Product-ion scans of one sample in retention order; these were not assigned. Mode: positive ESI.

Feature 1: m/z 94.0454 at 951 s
52.0189 → 4, 53.0267 → 6, 53.0392 → 3, 53.9255 → 3, 62.0245 → 22, 65.0392 → 3, 67.0422 → 3, 67.0548 → 3, 71.0297 → 100, 81.9601 → 2, 82.0143 → 4, 94.0456 → 8

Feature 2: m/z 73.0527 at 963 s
56.0219 → 2, 56.0502 → 100, 58.0294 → 33, 58.0613 → 2, 61.0280 → 2, 73.0528 → 31

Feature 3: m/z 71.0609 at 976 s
51.3663 → 1, 54.0345 → 14, 56.0502 → 6, 56.6272 → 1, 59.6626 → 1, 62.1875 → 1, 65.4835 → 1, 69.0534 → 3, 71.0610 → 100

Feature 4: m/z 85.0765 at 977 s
56.9260 → 2, 58.0658 → 11, 68.0501 → 16, 85.0766 → 100

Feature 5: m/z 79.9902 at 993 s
53.0028 → 66, 53.0267 → 28, 53.0393 → 100, 55.6855 → 17, 57.6308 → 19, 58.0321 → 19, 59.1061 → 18, 61.4764 → 18, 62.9907 → 20, 66.8851 → 17, 67.0424 → 20, 67.9046 → 25, 68.0760 → 18, 69.9663 → 20

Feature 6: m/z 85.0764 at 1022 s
52.9895 → 2, 58.0658 → 11, 68.0501 → 22, 85.0766 → 100

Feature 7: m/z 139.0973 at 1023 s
55.0548 → 13, 56.0501 → 18, 68.0500 → 11, 70.0657 → 15, 72.0814 → 17, 80.0500 → 13, 81.0452 → 16, 83.0609 → 12, 94.0653 → 9, 95.0607 → 15, 96.0560 → 13, 96.0812 → 20, 97.0638 → 14, 97.0764 → 35, 98.0716 → 16, 110.0714 → 8, 111.0918 → 9, 112.0871 → 14, 122.0714 → 47, 122.0794 → 8, 122.0965 → 10, 139.0977 → 100

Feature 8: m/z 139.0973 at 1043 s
55.0549 → 12, 56.0501 → 23, 57.0454 → 11, 69.0452 → 8, 70.0657 → 21, 72.0813 → 12, 80.0500 → 11, 81.0452 → 16, 83.0609 → 13, 94.0656 → 10, 95.0607 → 14, 96.0560 → 12, 96.0811 → 17, 97.0637 → 15, 97.0764 → 35, 98.0717 → 16, 111.0919 → 8, 112.0871 → 15, 122.0714 → 42, 122.0796 → 10, 122.0966 → 10, 139.0977 → 100

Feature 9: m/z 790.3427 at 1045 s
195.0916 → 17, 207.0916 → 20, 209.1071 → 23, 221.1072 → 31, 223.1227 → 34, 225.1385 → 16, 235.1227 → 23, 237.1382 → 16, 251.1541 → 20, 265.0603 → 17, 279.1489 → 26, 325.1180 → 27, 417.1702 → 16, 431.1860 → 16, 447.2171 → 17, 535.2338 → 18, 561.2493 → 100, 562.2573 → 29, 589.2440 → 36, 590.2517 → 18, 621.2700 → 35, 622.2781 → 50

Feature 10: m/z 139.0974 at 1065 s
55.0549 → 16, 56.0502 → 21, 57.0454 → 12, 69.0454 → 12, 70.0657 → 20, 72.0813 → 18, 80.0500 → 14, 81.0453 → 21, 83.0609 → 11, 95.0608 → 21, 96.0560 → 14, 96.0811 → 13, 97.0638 → 18, 97.0765 → 36, 98.0717 → 17, 110.0716 → 10, 111.0921 → 10, 112.0872 → 18, 122.0714 → 44, 122.0795 → 10, 122.0965 → 11, 139.0978 → 100

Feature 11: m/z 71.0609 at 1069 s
54.0345 → 11, 56.0456 → 1, 56.0501 → 3, 71.0610 → 100

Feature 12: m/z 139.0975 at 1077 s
54.0345 → 8, 55.0549 → 13, 56.0502 → 28, 66.0345 → 8, 69.0453 → 11, 70.0658 → 19, 72.0814 → 12, 72.9377 → 8, 80.0500 → 14, 81.0453 → 14, 83.0609 → 12, 95.0609 → 16, 96.0561 → 13, 96.0812 → 14, 97.0638 → 15, 97.0765 → 38, 98.0716 → 17, 112.0872 → 15, 122.0715 → 43, 122.0796 → 8, 122.0966 → 9, 139.0978 → 100

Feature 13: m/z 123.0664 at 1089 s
54.0345 → 36, 55.0297 → 11, 67.0297 → 6, 67.0423 → 5, 68.0501 → 16, 69.0453 → 6, 79.0548 → 5, 80.0500 → 7, 81.0452 → 47, 81.0578 → 6, 82.0405 → 15, 82.0486 → 17, 82.0531 → 87, 82.0656 → 19, 95.0608 → 18, 96.0560 → 18, 96.0641 → 11, 96.0813 → 12, 106.0655 → 6, 108.0560 → 5, 108.0685 → 6, 123.0666 → 100

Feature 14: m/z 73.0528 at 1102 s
55.0423 → 2, 56.0502 → 100, 58.0294 → 27, 58.0613 → 3, 73.0528 → 21

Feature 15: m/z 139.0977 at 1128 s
54.0345 → 8, 55.0549 → 15, 56.0502 → 24, 56.9429 → 8, 70.0657 → 21, 72.0814 → 17, 72.9377 → 10, 80.0500 → 15, 81.0453 → 20, 95.0608 → 16, 96.0560 → 9, 96.0812 → 12, 97.0638 → 12, 97.0765 → 41, 98.0716 → 12, 98.0798 → 8, 111.0920 → 10, 112.0872 → 14, 113.9639 → 11, 122.0714 → 46, 122.0795 → 9, 139.0978 → 100

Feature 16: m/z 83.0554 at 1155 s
56.0501 → 60, 57.0535 → 100, 67.0297 → 2

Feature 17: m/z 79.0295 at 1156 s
52.0188 → 100, 53.0028 → 4, 79.0296 → 11

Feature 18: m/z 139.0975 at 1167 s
55.0549 → 13, 56.0501 → 23, 56.9428 → 9, 66.0344 → 9, 68.0501 → 9, 70.0657 → 19, 72.0814 → 18, 72.9377 → 11, 80.0500 → 14, 81.0452 → 22, 95.0608 → 15, 96.0560 → 9, 97.0638 → 13, 97.0764 → 34, 98.0716 → 15, 107.0607 → 10, 111.0920 → 9, 112.0872 → 13, 113.9640 → 13, 122.0714 → 49, 122.0794 → 12, 139.0977 → 100

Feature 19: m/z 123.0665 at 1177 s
54.0345 → 18, 55.0297 → 7, 55.0378 → 4, 67.0297 → 3, 67.0422 → 3, 68.0501 → 6, 69.0453 → 3, 79.0548 → 3, 80.0499 → 5, 81.0453 → 26, 82.0531 → 100, 82.0657 → 15, 83.0563 → 3, 83.0609 → 3, 83.0734 → 3, 95.0608 → 9, 96.0560 → 12, 96.0642 → 8, 96.0812 → 5, 108.0558 → 3, 108.0685 → 4, 123.0666 → 59

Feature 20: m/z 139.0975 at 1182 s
55.0549 → 15, 56.0501 → 29, 66.0344 → 9, 68.0501 → 9, 70.0657 → 19, 72.0814 → 18, 72.9378 → 12, 80.0500 → 16, 81.0452 → 18, 83.0610 → 8, 95.0608 → 15, 96.0811 → 10, 97.0637 → 11, 97.0764 → 38, 98.0717 → 15, 98.0798 → 11, 107.0606 → 9, 112.0872 → 13, 113.9640 → 15, 122.0714 → 46, 122.0794 → 10, 139.0978 → 100

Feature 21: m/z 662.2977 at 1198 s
401.1762 → 15, 403.1913 → 14, 417.1706 → 13, 417.2065 → 11, 429.1707 → 14, 431.1869 → 19, 433.2380 → 13, 445.2020 → 25, 446.1739 → 12, 447.1814 → 20, 459.2176 → 62, 460.2245 → 11, 461.1966 → 12, 475.2127 → 28, 519.2400 → 12, 535.2345 → 21, 547.2698 → 23, 562.2568 → 15, 563.2648 → 29, 602.1923 → 14, 606.2835 → 82, 622.2781 → 100

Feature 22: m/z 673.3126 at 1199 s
387.1600 → 11, 401.1754 → 12, 403.1914 → 13, 415.1913 → 13, 417.2072 → 15, 429.1715 → 18, 431.1863 → 23, 431.2214 → 9, 433.2383 → 22, 444.1942 → 14, 445.2022 → 24, 459.2177 → 56, 460.2253 → 14, 497.2087 → 9, 519.2396 → 12, 547.2700 → 43, 586.3048 → 10, 606.2834 → 98, 607.2912 → 100, 613.2914 → 13, 644.2743 → 12, 673.3132 → 16

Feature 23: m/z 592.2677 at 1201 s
373.1441 → 11, 385.1442 → 18, 387.1602 → 21, 389.1757 → 16, 401.1388 → 11, 401.1747 → 23, 403.1918 → 27, 415.1547 → 25, 415.1890 → 11, 417.1712 → 13, 417.2060 → 16, 429.1690 → 18, 430.1774 → 33, 431.1863 → 28, 445.2018 → 68, 446.2097 → 47, 505.2225 → 32, 532.2460 → 22, 533.2548 → 47, 560.2413 → 15, 577.2441 → 18, 592.2650 → 100

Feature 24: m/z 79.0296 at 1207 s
52.0189 → 100, 53.0029 → 4, 66.0345 → 3, 79.0296 → 11

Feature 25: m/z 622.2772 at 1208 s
375.1597 → 12, 389.1752 → 14, 403.1549 → 15, 417.1703 → 19, 431.1862 → 16, 433.2017 → 11, 445.1662 → 13, 447.1814 → 32, 447.2173 → 16, 460.1885 → 10, 461.1970 → 21, 475.2126 → 61, 476.2208 → 16, 477.2283 → 15, 503.2076 → 29, 535.2343 → 50, 547.2339 → 13, 562.2562 → 16, 563.2651 → 100, 593.2394 → 12, 607.2546 → 21, 622.2780 → 70

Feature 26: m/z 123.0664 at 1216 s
53.0393 → 2, 54.0345 → 15, 55.0297 → 8, 55.0379 → 3, 56.0501 → 2, 67.0423 → 2, 68.0501 → 6, 69.0454 → 3, 69.0534 → 2, 79.0548 → 3, 80.0500 → 6, 81.0453 → 24, 82.0531 → 100, 83.0563 → 3, 83.0609 → 2, 95.0608 → 9, 96.0560 → 9, 96.0642 → 6, 96.0811 → 4, 106.0655 → 2, 108.0686 → 3, 123.0666 → 52

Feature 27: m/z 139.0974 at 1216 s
54.0345 → 12, 55.0549 → 16, 56.0501 → 29, 56.9429 → 13, 66.0344 → 12, 70.0657 → 18, 72.0814 → 17, 72.9377 → 11, 80.0500 → 12, 81.0452 → 23, 95.0608 → 15, 96.0560 → 10, 97.0638 → 17, 97.0764 → 35, 98.0717 → 18, 98.0797 → 10, 107.0606 → 15, 112.0872 → 12, 122.0714 → 50, 122.0794 → 10, 122.0965 → 10, 139.0978 → 100

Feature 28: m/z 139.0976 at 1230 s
55.0549 → 13, 56.0501 → 25, 56.9428 → 13, 66.0344 → 12, 69.0453 → 9, 70.0657 → 20, 72.0813 → 16, 72.9377 → 13, 80.0500 → 15, 81.0452 → 20, 95.0608 → 16, 97.0637 → 16, 97.0764 → 38, 98.0716 → 18, 98.0797 → 10, 107.0606 → 14, 111.0920 → 9, 112.0872 → 10, 113.9639 → 13, 122.0713 → 49, 122.0793 → 9, 139.0977 → 100

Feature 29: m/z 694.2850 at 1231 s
195.0915 → 18, 197.1070 → 17, 209.1071 → 28, 221.1069 → 23, 223.1225 → 18, 233.1072 → 19, 237.1019 → 19, 253.1328 → 20, 403.1545 → 19, 417.1697 → 21, 431.1490 → 16, 447.1795 → 29, 461.1965 → 17, 475.2124 → 19, 491.2064 → 17, 535.2332 → 27, 562.2566 → 16, 563.2642 → 43, 579.2572 → 22, 595.2542 → 17, 609.2704 → 26, 622.2778 → 100

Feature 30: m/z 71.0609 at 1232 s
54.0345 → 12, 56.0501 → 3, 71.0610 → 100

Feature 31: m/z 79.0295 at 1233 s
52.0189 → 100, 53.0028 → 4, 79.0296 → 10

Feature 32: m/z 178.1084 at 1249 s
54.0345 → 18, 67.0297 → 10, 68.0501 → 29, 69.0453 → 15, 70.0657 → 10, 81.0453 → 12, 83.0609 → 12, 95.0608 → 49, 96.0560 → 24, 96.0642 → 10, 108.0560 → 12, 109.0763 → 16, 110.0716 → 49, 111.0793 → 10, 112.0872 → 11, 120.0558 → 15, 122.0714 → 16, 135.0666 → 14, 136.0869 → 77, 137.0822 → 72, 161.0822 → 24, 178.1088 → 100

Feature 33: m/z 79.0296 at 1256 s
52.0189 → 100, 53.0029 → 4, 66.0345 → 2, 79.0296 → 10

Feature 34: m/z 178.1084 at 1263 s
54.0345 → 19, 67.0297 → 11, 68.0501 → 30, 69.0453 → 19, 81.0452 → 16, 83.0609 → 15, 95.0608 → 50, 96.0560 → 24, 108.0558 → 13, 109.0763 → 18, 110.0715 → 47, 111.0793 → 12, 112.0871 → 11, 120.0557 → 14, 122.0714 → 15, 135.0665 → 16, 136.0744 → 12, 136.0869 → 77, 137.0821 → 73, 137.0902 → 11, 161.0821 → 26, 178.1088 → 100

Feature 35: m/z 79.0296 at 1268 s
52.0189 → 100, 53.0029 → 3, 66.0345 → 2, 79.0296 → 10

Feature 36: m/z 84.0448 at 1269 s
55.0423 → 1, 56.0502 → 50, 57.0535 → 59, 67.0297 → 1, 84.0449 → 100

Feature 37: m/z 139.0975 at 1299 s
54.0345 → 11, 55.0549 → 17, 56.0501 → 30, 56.9428 → 13, 57.0535 → 11, 66.0344 → 12, 70.0657 → 20, 72.0814 → 17, 80.0501 → 16, 81.0452 → 22, 83.0608 → 10, 95.0608 → 18, 96.0812 → 11, 97.0638 → 15, 97.0764 → 36, 98.0716 → 18, 107.0606 → 13, 111.0919 → 10, 112.0871 → 12, 113.9639 → 11, 122.0714 → 55, 139.0977 → 100

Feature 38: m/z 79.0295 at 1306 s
52.0189 → 100, 53.0029 → 4, 79.0296 → 12

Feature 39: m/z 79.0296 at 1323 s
52.0189 → 100, 53.0029 → 3, 79.0296 → 11

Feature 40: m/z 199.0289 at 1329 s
60.9871 → 9, 63.0028 → 12, 78.9976 → 79, 97.0080 → 72, 102.0133 → 3, 106.9923 → 88, 120.0238 → 5, 125.0027 → 100, 130.0080 → 8, 148.0184 → 5, 158.0029 → 55, 176.0134 → 16

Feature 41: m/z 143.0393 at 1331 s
59.9309 → 4, 60.9583 → 3, 60.9871 → 31, 69.0341 → 2, 71.9299 → 3, 78.9976 → 39, 97.0080 → 57, 97.0288 → 6, 102.0134 → 11, 118.9675 → 7, 119.9643 → 2, 120.0238 → 100, 125.0234 → 6, 138.0341 → 7, 143.0395 → 14

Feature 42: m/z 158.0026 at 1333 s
56.0501 → 3, 60.9871 → 8, 63.0027 → 8, 69.0705 → 3, 78.9976 → 58, 86.0969 → 3, 97.0080 → 100, 102.0131 → 2, 106.9923 → 44, 112.1123 → 7, 120.0237 → 7, 125.0027 → 93, 130.0080 → 6, 148.0184 → 11, 158.0028 → 3

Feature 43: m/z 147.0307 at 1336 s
60.9871 → 17, 64.9279 → 7, 78.9976 → 11, 97.0080 → 10, 122.0194 → 4, 123.9645 → 8, 124.0150 → 100, 142.0254 → 7, 147.0308 → 9

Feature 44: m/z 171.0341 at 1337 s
55.0549 → 3, 60.9871 → 13, 68.9527 → 6, 72.0450 → 10, 78.9976 → 32, 83.0861 → 2, 88.9531 → 6, 89.0714 → 5, 97.0080 → 100, 102.0134 → 5, 120.0238 → 31, 130.0081 → 31, 148.0185 → 46, 171.0344 → 4

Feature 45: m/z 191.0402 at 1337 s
55.9351 → 8, 71.9299 → 8, 72.9377 → 30, 80.9456 → 11, 90.9481 → 7, 105.9633 → 27, 113.9639 → 51, 116.9664 → 18, 122.0193 → 15, 122.9690 → 8, 131.9743 → 16, 138.0342 → 19, 139.9821 → 12, 140.0298 → 100, 148.9771 → 9, 149.9565 → 8, 150.0142 → 24, 163.0456 → 14, 167.9633 → 6, 167.9771 → 13, 168.0247 → 63, 191.0407 → 8

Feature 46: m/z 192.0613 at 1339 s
68.9433 → 11, 68.9527 → 7, 68.9828 → 22, 82.0143 → 15, 86.9932 → 29, 100.0247 → 41, 105.0036 → 27, 110.0089 → 12, 118.0351 → 10, 118.9841 → 3, 123.0141 → 3, 123.0403 → 4, 123.9645 → 7, 128.0194 → 100, 140.0298 → 3, 141.9590 → 3, 146.0298 → 17, 151.0352 → 18, 169.0348 → 3

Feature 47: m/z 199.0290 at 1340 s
60.9871 → 6, 63.0027 → 6, 74.0970 → 6, 78.9976 → 57, 97.0080 → 69, 106.9923 → 59, 120.0236 → 3, 125.0027 → 100, 130.0081 → 5, 148.0184 → 7, 158.0028 → 48, 176.0133 → 18

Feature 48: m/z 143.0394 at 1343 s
60.9583 → 3, 60.9871 → 28, 78.9976 → 38, 97.0080 → 63, 97.0289 → 5, 101.0713 → 4, 102.0135 → 7, 118.9676 → 3, 120.0238 → 100, 125.0235 → 6, 138.0342 → 8, 143.0395 → 8

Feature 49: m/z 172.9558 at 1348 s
60.9871 → 16, 78.9976 → 9, 80.9932 → 18, 90.9037 → 9, 97.0080 → 5, 99.0037 → 44, 104.0090 → 11, 122.0194 → 100, 131.9298 → 3, 132.0037 → 22, 145.0352 → 3, 149.9403 → 4, 150.0142 → 89

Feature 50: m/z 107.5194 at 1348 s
55.9350 → 2, 72.9377 → 17, 77.9993 → 56, 87.0045 → 100, 90.9481 → 8

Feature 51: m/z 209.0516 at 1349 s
56.9654 → 6, 67.9355 → 3, 84.9602 → 74, 85.9635 → 10, 85.9727 → 4, 102.9706 → 11, 103.9832 → 21, 120.9811 → 3, 121.9936 → 85, 125.9863 → 4, 126.9900 → 2, 126.9991 → 3, 140.0039 → 31, 143.9967 → 8, 145.0094 → 100, 163.0199 → 40, 168.0252 → 12, 174.9849 → 3, 175.9844 → 4, 186.0360 → 3, 203.9385 → 4

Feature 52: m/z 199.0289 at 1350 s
60.9871 → 6, 63.0027 → 7, 74.0970 → 11, 78.9976 → 48, 97.0080 → 76, 100.0760 → 3, 106.9923 → 53, 120.0237 → 4, 125.0026 → 100, 130.0080 → 6, 148.0184 → 6, 158.0028 → 41, 176.0133 → 20

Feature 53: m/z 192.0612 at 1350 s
64.9278 → 3, 68.9433 → 9, 68.9527 → 4, 68.9827 → 19, 72.9377 → 2, 82.0143 → 12, 86.9932 → 29, 100.0247 → 42, 105.0036 → 30, 109.9033 → 2, 110.0089 → 10, 118.0351 → 11, 118.9842 → 2, 123.0140 → 3, 123.9644 → 5, 128.0194 → 100, 146.0297 → 18, 151.0352 → 12, 168.9401 → 2, 169.0345 → 2

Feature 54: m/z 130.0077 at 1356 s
60.9871 → 9, 78.9976 → 22, 82.0531 → 3, 84.0813 → 3, 85.0073 → 3, 97.0080 → 100, 120.0238 → 22

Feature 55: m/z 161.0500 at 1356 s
56.9654 → 3, 60.9871 → 4, 72.9377 → 2, 78.9311 → 2, 78.9975 → 7, 97.0079 → 11, 113.9638 → 2, 119.9572 → 2, 120.0237 → 9, 120.0557 → 3, 121.0634 → 3, 134.0712 → 3, 138.0341 → 100, 156.0249 → 2, 161.0500 → 22

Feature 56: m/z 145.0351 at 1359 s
60.9871 → 25, 62.9297 → 3, 78.9976 → 18, 80.9933 → 2, 97.0080 → 10, 104.0089 → 4, 121.9664 → 3, 122.0194 → 100, 145.0350 → 4

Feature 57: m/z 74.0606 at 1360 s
56.0501 → 29, 57.0341 → 2, 74.0606 → 100

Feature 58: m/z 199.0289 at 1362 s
55.0548 → 3, 60.9871 → 4, 63.0028 → 3, 72.0450 → 3, 74.0970 → 15, 78.9976 → 38, 83.0860 → 2, 84.9602 → 2, 97.0080 → 88, 100.0761 → 4, 106.9923 → 41, 120.0237 → 4, 125.0027 → 100, 130.0080 → 4, 148.0183 → 5, 158.0029 → 35, 176.0134 → 19

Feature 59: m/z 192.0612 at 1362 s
68.9433 → 6, 68.9527 → 2, 68.9828 → 22, 72.9377 → 3, 82.0143 → 15, 86.9932 → 30, 90.9481 → 3, 100.0247 → 39, 105.0036 → 33, 109.9032 → 3, 110.0090 → 9, 118.0351 → 13, 123.0138 → 4, 123.0406 → 2, 123.9645 → 6, 128.0194 → 100, 140.0297 → 2, 146.0298 → 16, 151.0294 → 2, 151.0353 → 12, 169.0347 → 3

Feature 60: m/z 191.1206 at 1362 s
71.9299 → 16, 72.9377 → 50, 80.9456 → 46, 90.9481 → 15, 98.9560 → 13, 105.9632 → 57, 113.9639 → 83, 116.9664 → 72, 122.0194 → 17, 122.9691 → 17, 130.9665 → 14, 131.9743 → 25, 138.0341 → 21, 139.9821 → 48, 140.0297 → 100, 148.9769 → 17, 149.9568 → 11, 150.0141 → 27, 159.9692 → 10, 167.9635 → 12, 167.9770 → 55, 168.0246 → 57

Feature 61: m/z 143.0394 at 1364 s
60.9584 → 4, 60.9871 → 21, 72.9377 → 3, 78.9976 → 33, 97.0080 → 70, 97.0288 → 3, 101.0713 → 10, 102.0134 → 7, 120.0237 → 100, 125.0234 → 5, 138.0340 → 5, 143.0397 → 3

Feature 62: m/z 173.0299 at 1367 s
60.9871 → 14, 78.9976 → 10, 80.9932 → 18, 90.9037 → 7, 97.0080 → 5, 99.0037 → 40, 104.0090 → 11, 122.0194 → 100, 131.9298 → 2, 132.0037 → 23, 145.0354 → 2, 149.9403 → 3, 150.0142 → 86, 173.0300 → 3

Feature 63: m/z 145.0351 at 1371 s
60.9871 → 32, 78.9976 → 18, 80.9931 → 2, 97.0080 → 9, 104.0090 → 6, 121.9663 → 3, 122.0195 → 100

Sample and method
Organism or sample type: Arabidopsis thaliana
Instrument: Q Exactive
Setting: far-red enriched light
Material: leaves
Extract: methanol-water (1:1)
Treatment: wounding
Genotype: wild type (Col)
Time: 6 h after wounding
Method: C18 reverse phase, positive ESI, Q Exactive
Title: Athaliana WT mutant 0-6h positive mode
MassIVE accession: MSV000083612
